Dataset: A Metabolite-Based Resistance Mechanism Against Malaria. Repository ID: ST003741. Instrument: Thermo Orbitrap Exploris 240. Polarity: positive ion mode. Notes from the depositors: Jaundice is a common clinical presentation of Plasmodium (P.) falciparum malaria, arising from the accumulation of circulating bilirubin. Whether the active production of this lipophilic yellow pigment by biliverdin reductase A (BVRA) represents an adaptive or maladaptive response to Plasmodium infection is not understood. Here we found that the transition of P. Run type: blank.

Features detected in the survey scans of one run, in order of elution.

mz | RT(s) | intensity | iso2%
846.054 | 971 | 2.2e4 | -
799.579 | 972 | 5.4e4 | -
845.773 | 972 | 3.3e4 | -
723.335 | 972 | 3.0e4 | -
892.351 | 972 | 2.8e4 | -
896.580 | 972 | 2.3e4 | -
801.838 | 972 | 2.2e4 | -
843.220 | 972 | 1.9e4 | -
200.183 | 972 | 1.9e4 | -
800.049 | 973 | 3.4e4 | -
844.774 | 973 | 2.2e4 | -
244.190 | 973 | 2.0e4 | -
254.159 | 973 | 1.5e4 | -
848.551 | 973 | 1.4e4 | -
890.881 | 974 | 1.0e5 | -
757.350 | 974 | 5.9e4 | -
842.944 | 974 | 4.6e4 | -
799.998 | 974 | 3.4e4 | -
114.055 | 974 | 1.7e4 | -
841.166 | 975 | 1.1e5 | -
893.116 | 975 | 2.9e4 | -
889.761 | 975 | 2.2e4 | -
277.200 | 975 | 1.9e4 | -
798.526 | 976 | 3.3e4 | -
800.523 | 976 | 2.6e4 | -
127.086 | 976 | 2.0e4 | -
194.139 | 976 | 1.5e4 | -
890.528 | 977 | 6.4e4 | -
843.888 | 977 | 5.2e4 | -
893.294 | 977 | 5.1e4 | -
800.262 | 977 | 2.8e4 | -
892.586 | 977 | 2.3e4 | -
113.071 | 977 | 1.8e4 | -
844.440 | 978 | 3.7e4 | -
800.892 | 978 | 2.9e4 | -
844.830 | 978 | 2.7e4 | -
841.886 | 978 | 1.9e4 | -
272.185 | 978 | 1.7e4 | -
209.138 | 978 | 1.6e4 | -
114.127 | 978 | 1.4e4 | -
841.110 | 979 | 8.7e4 | -
797.211 | 979 | 8.4e4 | -
844.997 | 979 | 2.6e4 | -
250.177 | 979 | 1.6e4 | -
843.778 | 980 | 7.2e4 | -
757.251 | 980 | 5.3e4 | -
893.352 | 980 | 4.8e4 | -
892.469 | 980 | 3.3e4 | -
799.890 | 980 | 3.3e4 | -
233.185 | 980 | 2.2e4 | -
163.132 | 980 | 1.8e4 | -
723.239 | 981 | 4.3e4 | -
840.442 | 981 | 3.0e4 | -
238.907 | 981 | 1.4e4 | -
841.444 | 982 | 1.1e5 | -
799.474 | 982 | 8.2e4 | -
799.263 | 982 | 8.0e4 | -
857.468 | 982 | 3.9e4 | -
723.286 | 982 | 3.5e4 | -
844.552 | 982 | 3.4e4 | -
796.314 | 982 | 3.4e4 | -
114.055 | 982 | 1.8e4 | -
759.350 | 983 | 7.0e4 | -
841.054 | 983 | 6.7e4 | -
143.959 | 983 | 4.7e4 | -
799.579 | 983 | 4.4e4 | -
846.996 | 983 | 3.3e4 | -
893.761 | 983 | 2.9e4 | -
842.555 | 983 | 2.8e4 | -
844.718 | 983 | 2.5e4 | -
798.106 | 983 | 2.4e4 | -
797.788 | 983 | 2.4e4 | -
138.091 | 983 | 1.5e4 | -
891.000 | 983 | 7.0e4 | 43
893.116 | 983 | 3.8e4 | -
759.249 | 983 | 2.7e4 | -
183.078 | 983 | 2.4e4 | -
842.499 | 983 | 2.3e4 | -
801.419 | 983 | 2.2e4 | -
799.316 | 984 | 9.8e4 | -
843.555 | 984 | 8.6e4 | -
759.401 | 984 | 6.8e4 | -
799.106 | 984 | 5.1e4 | -
896.642 | 984 | 4.0e4 | -
893.411 | 984 | 3.9e4 | -
843.999 | 984 | 3.2e4 | -
893.936 | 984 | 2.0e4 | -
890.940 | 985 | 8.1e4 | -
843.443 | 985 | 5.4e4 | -
799.840 | 985 | 3.7e4 | -
896.525 | 985 | 2.5e4 | -
758.699 | 985 | 1.4e4 | -
757.301 | 986 | 7.2e4 | -
140.995 | 986 | 6.4e4 | -
843.387 | 986 | 4.4e4 | -
894.172 | 986 | 3.4e4 | -
844.109 | 986 | 3.1e4 | -
840.332 | 986 | 3.0e4 | -
892.409 | 986 | 2.5e4 | -
896.407 | 986 | 2.5e4 | -
890.410 | 986 | 2.5e4 | -
774.703 | 986 | 2.3e4 | -
841.166 | 987 | 1.1e5 | -
757.150 | 987 | 5.1e4 | -
892.175 | 987 | 3.5e4 | -
799.633 | 987 | 3.1e4 | -
233.078 | 987 | 1.9e4 | -
200.183 | 987 | 1.9e4 | -
194.975 | 987 | 1.8e4 | -
288.253 | 987 | 1.5e4 | -
306.306 | 987 | 1.5e4 | -
259.122 | 987 | 1.5e4 | -
894.113 | 988 | 3.1e4 | -
895.582 | 988 | 2.4e4 | -
171.138 | 988 | 1.8e4 | -
843.668 | 989 | 9.2e4 | -
890.469 | 989 | 6.6e4 | -
254.159 | 989 | 1.8e4 | -
843.777 | 990 | 9.0e4 | -
892.469 | 990 | 3.2e4 | -
182.985 | 990 | 3.1e4 | -
857.668 | 990 | 2.1e4 | -
145.097 | 990 | 1.7e4 | -
98.071 | 990 | 1.6e4 | -
800.313 | 991 | 3.9e4 | -
844.219 | 991 | 3.8e4 | -
800.104 | 991 | 3.2e4 | -
893.996 | 991 | 2.3e4 | -
89.059 | 991 | 2.1e4 | -
844.055 | 992 | 5.1e4 | -
893.175 | 992 | 4.7e4 | -
757.501 | 992 | 3.5e4 | -
797.421 | 992 | 1.7e4 | -
296.243 | 992 | 1.6e4 | -
761.550 | 992 | 1.5e4 | -
797.158 | 993 | 1.2e5 | -
796.947 | 993 | 9.1e4 | -
799.210 | 993 | 7.7e4 | -
796.842 | 993 | 4.7e4 | -
840.999 | 993 | 3.6e4 | -
760.248 | 993 | 2.5e4 | -
186.956 | 993 | 2.2e4 | -
779.608 | 993 | 2.0e4 | -
84.959 | 993 | 1.8e4 | -
841.556 | 994 | 1.0e5 | -
797.263 | 994 | 8.2e4 | -
843.834 | 994 | 6.4e4 | -
841.666 | 994 | 6.2e4 | -
760.501 | 994 | 2.6e4 | -
124.039 | 994 | 1.9e4 | -
762.298 | 994 | 1.9e4 | -
173.136 | 994 | 1.8e4 | -
187.981 | 994 | 1.4e4 | -
185.988 | 995 | 4.7e4 | -
779.427 | 995 | 1.9e4 | -
840.276 | 996 | 4.1e4 | -
800.048 | 996 | 4.1e4 | -
844.495 | 996 | 3.5e4 | -
845.775 | 996 | 3.0e4 | -
802.363 | 996 | 2.4e4 | -
892.937 | 996 | 2.1e4 | -
204.087 | 996 | 1.7e4 | -
757.201 | 996 | 7.1e4 | -
797.369 | 996 | 4.4e4 | -
842.498 | 996 | 3.6e4 | -
844.440 | 996 | 2.3e4 | -
894.408 | 996 | 2.1e4 | -
88.112 | 996 | 1.9e4 | -
328.232 | 996 | 1.7e4 | -
844.719 | 997 | 6.9e4 | -
857.367 | 997 | 4.6e4 | -
842.720 | 997 | 3.1e4 | -
798.315 | 997 | 2.8e4 | -
798.421 | 997 | 2.2e4 | -
285.908 | 997 | 1.4e4 | -
758.499 | 997 | 1.4e4 | -
797.000 | 998 | 1.1e5 | -
799.158 | 998 | 6.7e4 | -
759.250 | 998 | 4.8e4 | -
846.550 | 998 | 3.2e4 | -
842.666 | 998 | 2.9e4 | -
759.200 | 998 | 2.6e4 | -
800.683 | 998 | 1.6e4 | -
209.138 | 998 | 1.5e4 | -
799.264 | 999 | 7.7e4 | -
893.294 | 999 | 5.5e4 | -
798.683 | 999 | 2.6e4 | -
159.112 | 999 | 2.5e4 | -
774.754 | 999 | 2.4e4 | -
117.102 | 999 | 2.2e4 | -
893.761 | 999 | 2.1e4 | -
378.357 | 999 | 1.8e4 | -
388.316 | 999 | 1.7e4 | -
841.110 | 1000 | 8.5e4 | -
842.384 | 1000 | 3.6e4 | -
857.168 | 1000 | 3.0e4 | -
801.049 | 1000 | 2.8e4 | -
796.788 | 1000 | 2.7e4 | -
805.686 | 1000 | 2.3e4 | -
797.632 | 1000 | 2.2e4 | -
